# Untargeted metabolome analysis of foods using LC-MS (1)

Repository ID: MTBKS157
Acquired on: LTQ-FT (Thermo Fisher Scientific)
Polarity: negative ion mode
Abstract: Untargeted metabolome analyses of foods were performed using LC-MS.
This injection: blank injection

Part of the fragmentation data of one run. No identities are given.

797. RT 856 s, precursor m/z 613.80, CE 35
mz           rel. int.
495.41       0.464
529.40       0.227
546.11       0.078
567.76       0.139
572.09       0.099
583.50       0.124
590.36       0.256
595.81       1.000
596.79       0.261

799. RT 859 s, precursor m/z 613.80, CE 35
mz           rel. int.
467.79       0.430
506.11       0.164
552.00       0.235
553.79       0.335
557.70       0.144
567.81       0.639
570.06       0.470
585.23       0.414
594.40       0.229
598.60       0.206
604.79       1.000
613.92       0.194

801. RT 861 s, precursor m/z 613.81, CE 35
mz           rel. int.
300.55       0.172
385.43       0.263
522.63       0.214
567.71       0.782
568.37       0.514
582.85       0.792
585.37       0.463
595.39       0.098
596.72       0.378
605.27       1.000
605.95       0.431

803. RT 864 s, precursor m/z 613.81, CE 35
mz           rel. int.
472.40       0.129
522.81       0.416
524.01       0.191
542.80       0.141
567.85       0.618
577.29       0.189
585.74       0.425
595.92       1.000
605.27       0.237

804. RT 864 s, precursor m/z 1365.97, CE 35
mz           rel. int.
1123.81      0.580
1366.18      1.000

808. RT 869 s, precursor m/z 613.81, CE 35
mz           rel. int.
256.85       0.103
512.58       0.114
540.86       0.093
567.88       0.583
568.97       0.064
575.85       0.080
581.38       0.173
586.95       0.046
595.69       1.000
604.18       0.184
604.81       0.071

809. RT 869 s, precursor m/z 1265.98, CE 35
mz           rel. int.
1106.01      1.000
1240.07      0.458

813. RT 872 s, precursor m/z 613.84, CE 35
mz           rel. int.
294.12       0.289
469.70       0.408
474.31       0.292
524.72       0.770
526.01       0.176
549.89       0.599
552.56       0.085
557.43       0.701
567.71       0.882
569.46       1.000
599.16       0.567

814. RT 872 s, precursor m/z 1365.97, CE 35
mz           rel. int.
1105.90      0.696
1312.63      1.000

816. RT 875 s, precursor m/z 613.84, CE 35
mz           rel. int.
493.06       0.134
520.17       0.085
549.72       0.109
556.71       0.101
566.63       0.109
567.68       0.415
581.93       0.159
584.52       0.456
585.39       0.198
594.94       0.134
596.33       1.000
598.39       0.569
604.47       0.473
605.32       0.134
613.89       0.150

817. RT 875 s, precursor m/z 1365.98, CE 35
mz           rel. int.
980.70       1.000

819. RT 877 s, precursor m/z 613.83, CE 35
mz           rel. int.
507.80       0.353
521.94       0.612
528.66       0.780
535.43       0.371
542.31       0.201
562.92       0.223
565.64       0.676
569.72       1.000
595.59       0.985

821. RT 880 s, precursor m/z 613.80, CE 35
mz           rel. int.
550.86       0.114
567.03       0.344
567.93       0.905
568.91       0.112
569.85       0.114
574.40       0.083
576.02       0.353
581.50       0.472
584.10       0.252
591.40       0.191
595.17       0.128
595.89       1.000
604.64       0.788
605.41       0.897

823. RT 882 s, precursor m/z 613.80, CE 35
mz           rel. int.
354.78       0.345
508.05       0.339
534.84       0.156
552.51       0.187
567.02       1.000
567.71       0.191
577.35       0.305
591.51       0.421
595.13       0.252
598.68       0.115
605.15       0.506

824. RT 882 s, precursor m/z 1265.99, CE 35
mz           rel. int.
757.99       0.443
1106.13      1.000
1266.25      0.701

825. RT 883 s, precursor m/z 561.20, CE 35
mz           rel. int.
274.91       0.097
493.13       0.328
507.92       0.156
514.82       0.251
529.52       0.750
536.62       0.097
538.09       1.000
543.81       0.141
550.98       0.550
553.64       0.286
560.84       0.161

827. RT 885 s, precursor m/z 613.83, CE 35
mz           rel. int.
275.13       0.246
555.06       0.425
560.28       0.504
567.84       0.276
572.59       0.500
577.78       0.288
582.20       0.796
592.28       0.366
595.92       1.000

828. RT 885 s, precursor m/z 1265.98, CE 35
mz           rel. int.
990.33       0.051
1106.15      1.000
1247.01      0.148

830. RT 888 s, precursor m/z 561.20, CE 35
mz           rel. int.
467.36       0.460
472.18       0.067
487.14       0.089
491.60       0.100
496.72       0.049
514.97       0.085
517.88       0.132
525.64       0.046
531.16       0.084
543.16       1.000
543.98       0.164
545.72       0.082
552.92       0.408

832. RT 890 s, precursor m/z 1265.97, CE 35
mz           rel. int.
1106.00      1.000

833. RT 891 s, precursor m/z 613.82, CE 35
mz           rel. int.
524.01       1.000
558.80       0.215
566.96       0.072
581.78       0.113
588.21       0.235
590.07       0.309
595.50       0.083
596.50       0.356
605.46       0.597

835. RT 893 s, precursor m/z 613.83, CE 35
mz           rel. int.
500.22       0.177
521.09       0.155
525.88       0.138
546.14       0.193
567.87       0.680
568.94       0.322
586.48       0.174
590.63       0.350
591.80       0.629
595.59       1.000
604.93       0.341
613.67       0.286

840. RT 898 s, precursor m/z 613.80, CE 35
mz           rel. int.
525.99       0.444
541.19       0.068
551.29       0.113
560.40       0.206
567.14       0.430
581.74       1.000
583.61       0.276
590.79       0.192
595.51       0.876
596.74       0.140

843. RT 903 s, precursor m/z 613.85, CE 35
mz           rel. int.
524.11       0.249
524.88       0.306
558.77       0.300
567.66       0.172
571.05       0.258
574.67       0.338
590.60       0.641
595.95       0.777
604.90       1.000
613.93       0.236

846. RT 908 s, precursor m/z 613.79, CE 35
mz           rel. int.
539.74       0.097
544.96       0.164
546.16       0.156
566.74       0.115
568.03       1.000
582.74       0.505
584.64       0.259
595.20       0.115
595.89       0.565
597.23       0.082
605.32       0.205

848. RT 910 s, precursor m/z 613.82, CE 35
mz           rel. int.
512.99       0.225
537.54       0.240
549.62       0.350
553.97       0.395
568.01       0.395
569.74       1.000
570.92       0.614
592.45       0.120
595.87       0.456
598.68       0.173

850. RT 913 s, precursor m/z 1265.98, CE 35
mz           rel. int.
843.92       0.454
1106.44      1.000
1240.35      0.120

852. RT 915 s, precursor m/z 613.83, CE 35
mz           rel. int.
478.11       0.806
536.77       0.709
567.35       0.176
568.22       0.518
578.02       0.747
597.86       1.000
613.44       0.701

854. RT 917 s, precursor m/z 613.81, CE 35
mz           rel. int.
590.98       0.646
595.93       1.000

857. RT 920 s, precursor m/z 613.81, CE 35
mz           rel. int.
373.86       0.642
463.28       0.233
508.09       0.196
522.72       0.282
552.52       0.089
567.10       0.146
567.96       0.221
582.32       0.135
590.07       0.172
591.00       1.000
596.01       0.072
604.83       0.329
605.60       0.969
613.67       0.164

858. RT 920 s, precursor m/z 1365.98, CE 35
mz           rel. int.
1105.04      0.977
1106.10      1.000
1273.07      0.207

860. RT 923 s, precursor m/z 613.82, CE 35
mz           rel. int.
537.95       0.225
547.47       0.292
549.24       1.000
567.08       0.577
568.18       0.196
569.13       0.267
569.79       0.349
582.26       0.574
590.36       0.458
595.53       0.758
604.44       0.396

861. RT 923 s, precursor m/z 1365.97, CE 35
mz           rel. int.
1205.67      0.189
1343.54      1.000

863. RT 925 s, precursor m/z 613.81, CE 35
mz           rel. int.
533.52       0.141
553.37       0.342
567.44       0.694
568.35       0.133
569.69       0.214
570.73       0.097
581.17       0.256
585.20       0.270
596.02       0.849
603.71       1.000
604.51       0.551

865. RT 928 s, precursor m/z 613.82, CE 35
mz           rel. int.
333.96       0.098
393.93       0.207
543.73       0.125
545.91       0.145
555.02       0.161
567.66       0.528
570.22       0.515
590.23       0.472
591.17       0.285
595.68       1.000
597.00       0.127
605.11       0.091

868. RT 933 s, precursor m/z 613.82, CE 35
mz           rel. int.
484.88       0.179
521.69       0.303
559.09       0.295
567.96       0.413
568.99       0.146
579.92       0.448
590.21       0.139
595.19       0.963
596.00       1.000
604.83       0.074

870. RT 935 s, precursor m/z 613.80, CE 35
mz           rel. int.
466.13       0.152
518.86       0.227
523.44       0.139
525.94       0.298
550.85       0.223
552.09       0.081
567.83       0.566
569.91       0.433
584.68       0.295
590.77       0.319
595.68       1.000
596.48       0.247
598.69       0.314

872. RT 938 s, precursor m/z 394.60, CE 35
mz           rel. int.
298.97       0.096
332.02       0.099
349.15       0.329
350.96       1.000
354.32       0.148
367.47       0.284
375.86       0.251
392.59       0.138
394.83       0.198

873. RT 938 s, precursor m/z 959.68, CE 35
mz           rel. int.
647.41       0.199
862.49       1.000
918.00       0.302

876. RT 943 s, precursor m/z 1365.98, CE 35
mz           rel. int.
822.54       0.723
1354.12      1.000
